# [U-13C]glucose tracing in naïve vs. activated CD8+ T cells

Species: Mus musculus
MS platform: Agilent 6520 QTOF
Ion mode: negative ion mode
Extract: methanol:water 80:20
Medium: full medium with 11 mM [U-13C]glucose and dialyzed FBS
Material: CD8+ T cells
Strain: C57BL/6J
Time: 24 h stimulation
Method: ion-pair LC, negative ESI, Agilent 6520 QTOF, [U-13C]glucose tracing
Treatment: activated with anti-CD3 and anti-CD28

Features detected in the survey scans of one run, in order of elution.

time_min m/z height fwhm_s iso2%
6.09 579.874 1.5e3 5 -
6.10 988.796 2.0e3 7 -
6.10 672.858 2.0e3 5 -
6.10 987.793 2.0e3 7 -
6.10 740.845 1.8e3 4 -
6.10 1021.790 1.2e3 5 -
6.10 1054.783 3.6e3 8 40
6.10 1122.771 2.8e3 10 40
6.10 1088.778 1.6e3 4 -
6.11 1258.746 1.7e3 7 -
6.11 784.830 3.9e3 8 -
6.11 1190.758 2.3e3 8 35
6.11 1020.791 1.5e3 6 -
6.11 822.343 1.3e3 9 -
6.11 1302.761 1.3e3 1 -
6.11 986.794 4.9e3 8 -
6.11 821.842 4.1e3 14 -
6.12 787.847 3.9e3 14 -
6.12 719.861 1.9e3 14 -
6.12 726.876 1.6e3 3 -
6.12 856.338 1.4e3 12 -
6.12 1326.734 1.3e3 7 55
6.12 889.829 3.7e3 14 -
6.12 753.854 3.2e3 13 -
6.12 1025.805 2.8e3 13 -
6.13 1093.792 2.7e3 13 -
6.13 320.034 1.7e3 2 -
6.13 855.835 4.0e3 14 -
6.13 184.059 2.2e3 2 -
6.13 591.983 2.2e3 2 -
6.13 727.957 2.1e3 2 -
6.13 795.939 2.1e3 2 -
6.13 523.998 2.1e3 2 -
6.13 992.811 1.8e3 13 -
6.13 958.817 1.8e3 8 -
6.13 1060.797 1.4e3 12 -
6.13 931.915 1.3e3 3 -
6.13 862.378 1.2e3 2 -
6.14 659.971 2.6e3 2 -
6.14 890.829 2.0e3 13 -
6.14 456.011 1.7e3 2 -
6.14 863.930 1.6e3 3 -
6.14 388.021 1.6e3 3 -
6.15 957.817 3.2e3 13 -
6.15 1263.762 2.1e3 13 -
6.15 754.357 1.2e3 8 -
6.15 923.824 3.8e3 13 -
6.15 991.811 3.0e3 13 -
6.15 1161.781 2.4e3 12 -
6.15 1127.786 2.3e3 13 -
6.15 1195.773 2.2e3 13 -
6.15 1467.726 1.2e3 12 -
6.15 1026.308 1.2e3 13 -
6.15 1059.800 2.9e3 13 -
6.15 1229.768 2.2e3 12 -
6.15 890.330 1.3e3 8 -
6.16 690.880 1.3e3 12 -
6.16 788.350 1.3e3 13 -
6.16 1094.294 1.3e3 8 -
6.17 454.934 2.1e3 3 -
6.17 726.883 2.2e3 3 -
6.17 1297.756 1.9e3 12 -
6.17 1026.805 1.5e3 13 -
6.17 992.313 1.2e3 13 -
6.18 386.941 2.1e3 14 -
6.18 958.320 1.3e3 11 -
6.18 1060.301 1.2e3 11 -
6.18 248.054 4.4e3 2 -
6.18 677.960 2.8e3 2 -
6.18 609.972 2.4e3 2 -
6.18 316.040 2.4e3 3 -
6.18 745.948 2.4e3 2 -
6.18 406.010 1.9e3 2 -
6.18 949.910 1.3e3 2 -
6.18 939.376 1.2e3 2 -
6.18 973.366 1.2e3 2 -
6.18 180.067 2.4e3 2 -
6.18 452.017 1.3e3 3 -
6.19 454.928 2.4e3 15 -
6.19 541.986 2.3e3 2 -
6.19 813.937 2.2e3 2 -
6.19 881.924 1.6e3 2 -
6.19 871.389 1.5e3 2 -
6.19 905.383 1.3e3 2 -
6.20 997.318 3.2e3 1 -
6.20 759.369 2.3e3 10 -
6.20 998.828 1.2e3 8 -
6.20 794.865 2.2e3 11 -
6.20 1433.731 1.5e3 12 -
6.20 1167.789 1.3e3 3 -
6.21 929.338 3.2e3 6 -
6.21 1065.315 2.7e3 10 -
6.21 250.965 2.1e3 20 -
6.21 930.843 1.5e3 11 -
6.21 1439.246 1.4e3 10 -
6.21 1264.764 1.4e3 12 -
6.21 793.363 3.4e3 11 -
6.21 1031.321 2.8e3 10 -
6.22 1370.757 3.2e3 10 -
6.22 1472.739 3.1e3 9 -
